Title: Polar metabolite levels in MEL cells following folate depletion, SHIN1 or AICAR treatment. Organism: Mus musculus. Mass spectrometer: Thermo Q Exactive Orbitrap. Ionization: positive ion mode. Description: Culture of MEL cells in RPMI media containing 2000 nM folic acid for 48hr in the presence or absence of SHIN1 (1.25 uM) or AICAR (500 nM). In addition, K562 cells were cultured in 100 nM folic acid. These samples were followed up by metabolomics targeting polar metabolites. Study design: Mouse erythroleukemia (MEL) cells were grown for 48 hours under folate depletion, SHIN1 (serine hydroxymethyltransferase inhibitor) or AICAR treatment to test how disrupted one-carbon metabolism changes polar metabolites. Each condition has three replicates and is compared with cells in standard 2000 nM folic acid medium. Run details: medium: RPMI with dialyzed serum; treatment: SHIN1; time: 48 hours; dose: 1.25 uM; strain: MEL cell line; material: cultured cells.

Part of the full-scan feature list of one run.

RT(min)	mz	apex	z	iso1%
1.22	144.982	6.1e5	-	-
1.22	146.981	2.8e5	-	-
1.62	887.563	1.2e6	1	54
1.62	387.290	6.4e5	1	32
1.62	814.559	5.6e5	-	-
1.62	313.274	5.4e5	1	21
1.62	821.532	4.2e5	-	-
1.62	337.274	2.9e5	1	10
1.63	363.290	2.2e5	1	13
1.65	627.535	2.0e6	1	47
1.65	902.575	1.9e6	1	47
1.65	810.530	1.8e6	1	54
1.65	625.519	1.6e6	1	40
1.65	834.530	1.5e6	1	57
1.65	808.514	1.3e6	-	-
1.65	812.544	1.1e6	1	52
1.65	577.519	1.1e6	1	42
1.65	928.591	1.1e6	1	57
1.65	784.513	9.8e5	-	-
1.65	762.529	9.2e5	-	-
1.65	887.409	9.1e5	-	-
1.65	748.525	8.5e5	-	-
1.65	788.544	8.3e5	1	41
1.65	603.536	7.7e5	1	35
1.65	930.606	7.4e5	1	59
1.65	651.534	6.5e5	1	48
1.65	629.551	5.9e5	-	-
1.65	863.563	5.3e5	1	72
1.65	656.454	4.9e5	-	-
1.65	311.258	4.1e5	1	12
1.65	862.557	3.4e5	-	-
1.65	601.520	3.2e5	-	-
1.65	523.413	3.1e5	1	18
1.65	926.575	2.8e5	-	-
1.65	649.519	2.8e5	-	-
1.67	654.332	1.8e6	1	43
1.67	663.454	1.2e6	1	49
1.67	886.403	9.8e5	-	-
1.67	680.479	8.5e5	-	-
1.67	878.571	7.7e5	1	40
1.67	520.509	7.6e5	1	28
1.67	637.305	6.1e5	-	-
1.67	653.551	5.4e5	-	-
1.67	611.464	5.3e5	-	-
1.67	646.614	5.0e5	-	-
1.67	488.395	3.7e5	1	22
1.67	430.376	3.1e5	-	-
1.67	636.780	3.1e5	-	-
1.67	504.367	2.4e5	-	-
1.67	544.358	2.3e5	-	-
1.67	362.212	2.2e5	-	-
1.70	854.569	2.0e6	1	48
1.70	794.567	1.3e6	1	56
1.70	791.538	1.2e6	-	-
1.70	436.342	1.1e6	1	35
1.70	880.587	1.1e6	1	59
1.70	610.184	1.1e6	1	49
1.70	84.507	1.0e6	-	-
1.70	860.615	8.5e5	1	62
1.70	882.601	6.7e5	-	-
1.70	818.569	6.2e5	-	-
1.70	734.498	6.0e5	-	-
1.70	615.455	5.6e5	-	-
1.70	536.166	5.5e5	3	75
1.70	81.170	5.3e5	-	-
1.70	790.572	5.2e5	-	-
1.70	770.048	5.0e5	-	-
1.70	792.061	5.0e5	-	-
1.70	659.984	4.4e5	-	-
1.70	645.466	4.3e5	-	-
1.70	622.104	4.1e5	-	-
1.70	87.287	4.1e5	-	-
1.70	504.702	4.0e5	-	-
1.70	516.426	3.8e5	1	24
1.70	667.980	3.8e5	-	-
1.70	78.503	3.3e5	-	-
1.70	537.167	2.7e5	-	-
1.70	532.352	2.7e5	-	-
1.70	524.505	2.5e5	1	16
1.70	496.421	2.5e5	-	-
1.70	524.709	2.3e5	3	91
1.70	536.875	2.3e5	-	-
1.70	539.050	2.3e5	-	-
1.70	519.043	2.5e5	-	-
1.72	820.621	1.8e6	1	65
1.72	738.507	1.8e6	-	-
1.72	769.554	1.6e6	-	-
1.72	818.605	1.5e6	1	50
1.72	703.510	1.5e6	2	46
1.72	369.352	1.4e6	1	32
1.72	751.544	1.2e6	-	-
1.72	722.510	1.2e6	1	46
1.72	796.583	1.2e6	-	-
1.72	429.373	1.1e6	-	-
1.72	767.577	1.1e6	-	-
1.72	725.529	1.1e6	2	47
1.72	786.525	1.0e6	1	39
1.72	828.552	9.9e5	-	-
1.72	749.529	9.2e5	-	-
1.72	681.491	7.8e5	-	-
1.72	684.203	7.7e5	-	-
1.72	86.951	7.7e5	-	-
1.72	533.719	7.0e5	3	56
1.72	325.212	6.7e5	-	-
1.72	740.558	6.2e5	-	-
1.72	592.754	6.2e5	-	-
1.72	689.492	6.1e5	2	43
1.72	554.176	6.0e5	-	-
1.72	89.618	5.7e5	-	-
1.72	190.050	5.7e5	-	-
1.72	778.576	5.6e5	-	-
1.72	519.378	5.5e5	-	-
1.72	548.394	5.5e5	3	82
1.72	711.505	5.5e5	-	-
1.72	79.841	5.2e5	-	-
1.72	747.536	5.0e5	2	132
1.72	167.034	4.9e5	-	-
1.72	89.954	4.8e5	-	-
1.72	736.492	4.0e5	-	-
1.72	86.727	3.7e5	-	-
1.72	85.842	3.2e5	-	-
1.72	86.950	3.2e5	-	-
1.72	879.613	3.0e5	-	-
1.72	490.854	2.9e5	-	-
1.72	420.319	2.7e5	-	-
1.72	261.148	2.5e5	-	-
1.72	413.266	5.1e5	1	12
1.74	692.522	1.7e6	-	-
1.74	771.572	1.0e6	-	-
1.74	460.294	8.7e5	1	14
1.74	84.395	7.2e5	-	-
1.74	250.086	6.6e5	-	-
1.74	82.954	6.3e5	-	-
1.74	416.268	4.9e5	1	8
1.74	336.311	3.9e5	-	-
1.74	371.101	3.8e5	1	21
1.74	612.182	3.6e5	-	-
1.74	701.530	3.3e5	-	-
1.74	297.217	2.9e5	-	-
1.74	539.385	2.5e5	-	-
1.75	502.374	3.0e5	1	25
1.77	739.510	9.3e5	-	-
1.77	728.558	7.8e5	-	-
1.77	862.629	6.8e5	-	-
1.77	504.321	6.2e5	1	14
1.77	78.503	5.6e5	-	-
1.77	780.589	5.5e5	-	-
1.77	468.390	5.2e5	1	23
1.77	420.332	4.1e5	-	-
1.77	419.279	2.7e5	1	14
1.77	488.325	2.7e5	1	13
1.77	380.254	2.6e5	-	-
1.79	770.568	2.0e6	-	-
1.79	728.522	1.9e6	1	41
1.79	676.491	1.9e6	1	27
1.79	81.393	1.8e6	-	-
1.79	81.506	1.7e6	-	-
1.79	184.073	1.7e6	-	-
1.79	716.523	1.7e6	1	51
1.79	84.283	1.6e6	-	-
1.79	84.396	1.5e6	-	-
1.79	752.558	1.5e6	-	-
1.79	752.521	1.4e6	1	38
1.79	87.398	1.3e6	-	-
1.79	87.511	1.3e6	-	-
1.79	87.176	1.2e6	-	-
1.79	259.154	1.2e6	1	7
1.79	743.541	1.2e6	-	-
1.79	335.010	9.9e5	-	-
1.79	793.556	9.9e5	-	-
1.79	78.280	9.0e5	-	-
1.79	748.548	8.7e5	-	-
1.79	81.170	8.1e5	-	-
1.79	820.583	8.1e5	-	-
1.79	89.842	8.1e5	-	-
1.79	424.364	7.2e5	-	-
1.79	691.510	6.8e5	-	-
1.79	802.594	6.8e5	-	-
1.79	436.400	6.7e5	1	17
1.79	546.400	6.0e5	1	15
1.79	389.112	5.9e5	-	-
1.79	87.174	5.7e5	-	-
1.79	82.732	5.6e5	-	-
1.79	91.717	5.6e5	-	-
1.79	393.313	5.6e5	-	-
1.79	798.563	5.6e5	-	-
1.79	84.061	5.4e5	-	-
1.79	417.358	5.4e5	1	22
1.79	82.951	5.3e5	-	-
1.79	125.000	5.0e5	-	-
1.79	822.600	4.8e5	-	-
1.79	84.731	4.5e5	-	-
1.79	78.278	4.3e5	-	-
1.79	352.321	4.2e5	-	-
1.79	419.373	4.2e5	1	14
1.79	89.841	3.7e5	-	-
1.79	280.162	3.7e5	-	-
1.79	336.326	3.4e5	-	-
1.79	87.063	3.4e5	-	-
1.79	78.391	3.3e5	-	-
1.80	458.348	4.5e5	1	18
1.82	716.558	2.0e6	1	49
1.82	421.317	1.9e6	-	-
1.82	84.620	1.9e6	-	-
1.82	690.542	1.7e6	1	45
1.82	800.616	1.7e6	1	59
1.82	701.559	1.3e6	-	-
1.82	726.543	1.2e6	1	56
1.82	392.254	1.2e6	-	-
1.82	700.527	9.5e5	-	-
1.82	84.619	9.1e5	-	-
1.82	693.526	8.6e5	-	-
1.82	82.955	8.2e5	-	-
1.82	81.504	7.2e5	-	-
1.82	87.509	6.6e5	-	-
1.82	800.578	6.6e5	-	-
1.82	380.337	6.6e5	1	12
1.82	714.507	6.4e5	-	-
1.82	415.212	6.2e5	-	-
1.82	383.204	5.7e5	-	-
1.82	457.291	5.6e5	1	13
1.82	726.506	5.5e5	-	-
1.82	512.416	4.7e5	-	-
1.82	85.842	4.5e5	-	-
1.82	83.067	4.5e5	-	-
1.82	434.312	4.4e5	-	-
1.82	674.511	4.3e5	-	-
1.82	297.082	4.3e5	-	-
1.82	634.452	4.2e5	-	-
1.82	406.280	4.1e5	-	-
1.82	511.225	3.6e5	1	20
1.82	406.352	3.2e5	-	-
1.82	463.131	3.1e5	-	-
1.82	548.348	3.0e5	-	-
1.82	343.154	2.8e5	-	-
1.84	379.252	1.2e6	-	-
1.84	434.384	1.1e6	1	39
1.84	753.561	9.1e5	1	75
1.84	409.281	5.9e5	1	14
1.84	223.064	5.5e5	-	-
1.84	341.175	4.2e5	-	-
1.84	363.228	4.0e5	-	-
1.84	251.000	3.9e5	-	-
1.84	328.011	2.7e5	-	-
1.84	482.405	2.6e5	-	-
1.84	327.159	2.6e5	-	-
1.84	315.174	2.5e5	-	-
1.84	343.188	2.4e5	-	-
1.86	690.507	1.2e6	-	-
1.86	387.193	6.2e5	-	-
1.86	322.186	3.4e5	-	-
1.86	287.149	3.0e5	-	-
1.86	313.143	2.5e5	-	-
1.86	357.167	2.5e5	-	-
1.86	394.352	2.4e5	-	-
1.86	407.302	2.3e5	-	-
1.87	304.175	1.2e6	1	17
1.87	363.310	3.1e5	-	-
1.89	315.123	1.0e6	-	-
1.89	332.149	8.5e5	1	9
1.89	413.324	7.6e5	-	-
1.89	370.295	7.1e5	-	-
1.89	305.159	5.8e5	-	-
1.89	484.190	4.9e5	1	21
1.89	432.238	4.3e5	1	17
1.89	422.321	4.0e5	-	-
1.89	762.530	3.8e5	-	-
1.89	749.583	3.7e5	-	-
1.89	279.138	3.4e5	-	-
1.89	466.175	2.6e5	-	-
1.89	447.258	2.2e5	-	-
1.89	294.152	2.2e5	-	-
1.91	570.356	1.1e6	-	-
1.91	798.600	9.6e5	1	44
1.91	721.556	8.9e5	-	-
1.91	706.572	5.4e5	-	-
1.91	740.559	4.5e5	-	-
1.91	449.349	4.2e5	-	-
1.91	511.328	3.5e5	-	-
1.91	547.359	3.3e5	-	-
1.91	345.185	3.2e5	-	-
1.91	414.321	3.1e5	-	-
1.91	504.261	3.0e5	-	-
1.91	526.314	2.4e5	-	-
1.91	370.332	2.2e5	-	-
1.91	313.176	2.2e5	-	-
1.91	252.997	2.2e5	-	-
1.91	530.289	2.1e5	-	-
1.92	424.213	1.5e6	-	-
1.92	305.247	4.3e5	1	15
1.92	467.301	2.4e5	-	-
1.94	544.340	1.2e6	1	37
1.94	568.340	1.0e6	-	-
1.94	299.162	9.3e5	-	-
1.94	733.591	9.1e5	-	-
1.94	288.290	8.4e5	1	11
1.94	82.955	7.7e5	-	-
1.94	311.185	6.0e5	1	8
1.94	508.341	6.0e5	-	-
1.94	356.352	5.8e5	1	13
1.94	446.255	5.6e5	-	-
1.94	104.071	5.6e5	-	-
1.94	420.231	5.4e5	-	-
1.94	152.047	5.0e5	-	-
1.94	526.378	4.7e5	-	-
1.94	431.208	4.5e5	-	-
1.94	445.289	4.2e5	-	-
1.94	466.330	4.0e5	-	-
1.94	335.279	3.9e5	-	-
1.94	294.206	3.8e5	-	-
1.94	536.372	3.5e5	1	21
1.94	288.253	3.4e5	-	-
1.94	87.287	3.3e5	-	-
1.94	352.306	3.2e5	-	-
1.94	426.124	3.1e5	-	-
1.94	421.259	2.9e5	-	-
1.94	438.379	2.6e5	-	-
1.94	350.327	2.5e5	-	-
1.94	548.372	2.5e5	-	-
1.94	533.340	2.4e5	-	-
1.94	293.196	2.4e5	-	-
1.94	358.368	2.3e5	-	-
1.94	538.388	2.2e5	-	-
1.94	294.227	2.2e5	-	-
1.94	316.126	2.2e5	-	-
1.94	482.131	2.6e5	-	-
1.96	163.075	1.1e6	-	-
1.96	510.393	7.2e5	1	37
1.96	583.324	6.4e5	-	-
1.96	466.137	6.1e5	-	-
1.96	550.387	6.1e5	-	-
1.96	158.154	6.0e5	-	-
1.96	387.181	4.1e5	-	-
1.96	357.236	4.1e5	-	-
1.96	489.315	3.5e5	-	-
1.96	571.359	3.4e5	-	-
1.96	320.170	3.3e5	-	-
1.96	542.324	3.2e5	-	-
1.96	323.164	3.0e5	-	-
1.96	280.103	2.9e5	-	-
1.96	316.321	2.7e5	-	-
1.96	344.207	2.6e5	-	-
1.96	263.149	2.5e5	-	-
1.96	254.066	2.3e5	-	-
1.96	277.200	2.2e5	-	-
1.98	508.377	1.7e6	1	27
1.98	704.580	1.4e6	1	28
1.98	480.309	9.2e5	1	32
1.98	423.179	8.9e5	1	28
1.98	546.356	8.3e5	-	-
1.98	510.356	7.9e5	1	35
1.98	239.128	6.0e5	-	-
1.98	601.335	5.8e5	-	-
1.98	599.319	5.2e5	-	-
1.98	799.671	5.0e5	-	-
1.98	581.309	5.0e5	-	-
1.98	280.175	4.6e5	-	-
1.98	480.345	4.6e5	-	-
1.98	703.546	4.4e5	-	-
1.98	569.344	4.4e5	-	-
1.98	372.223	4.0e5	-	-
1.98	83.067	3.6e5	-	-
1.98	540.331	3.6e5	-	-
1.98	399.358	3.1e5	-	-
1.98	283.165	3.0e5	-	-
1.98	416.249	2.7e5	-	-
1.98	328.321	2.5e5	-	-
1.98	353.305	2.5e5	-	-
1.99	517.331	2.7e5	-	-
2.01	217.107	1.3e6	-	-
2.01	189.040	1.3e6	-	-
2.01	219.123	1.1e6	-	-
2.01	608.386	1.0e6	-	-
2.01	498.346	9.8e5	-	-
2.01	265.155	9.2e5	-	-
2.01	236.149	8.9e5	-	-
2.01	192.138	8.6e5	-	-
2.01	284.222	8.3e5	1	9
2.01	105.055	7.5e5	-	-
2.01	255.159	7.4e5	-	-
2.01	422.110	5.5e5	-	-
2.01	425.217	5.5e5	-	-
2.01	266.123	4.5e5	-	-
2.01	810.682	3.3e5	-	-
2.01	498.283	3.0e5	-	-
2.01	340.132	2.8e5	-	-
2.01	401.170	2.8e5	-	-
2.01	474.291	2.6e5	-	-
2.01	460.276	2.6e5	-	-
2.01	357.283	2.3e5	-	-
2.01	331.340	2.1e5	-	-
2.01	309.227	2.1e5	-	-
2.01	328.197	4.4e5	-	-
2.01	377.233	2.9e5	-	-
2.03	161.045	1.5e6	-	-
2.03	251.185	1.5e6	-	-
2.03	225.087	1.2e6	-	-
2.03	73.028	1.1e6	-	-
2.03	163.133	1.0e6	-	-
2.03	319.144	9.3e5	-	-
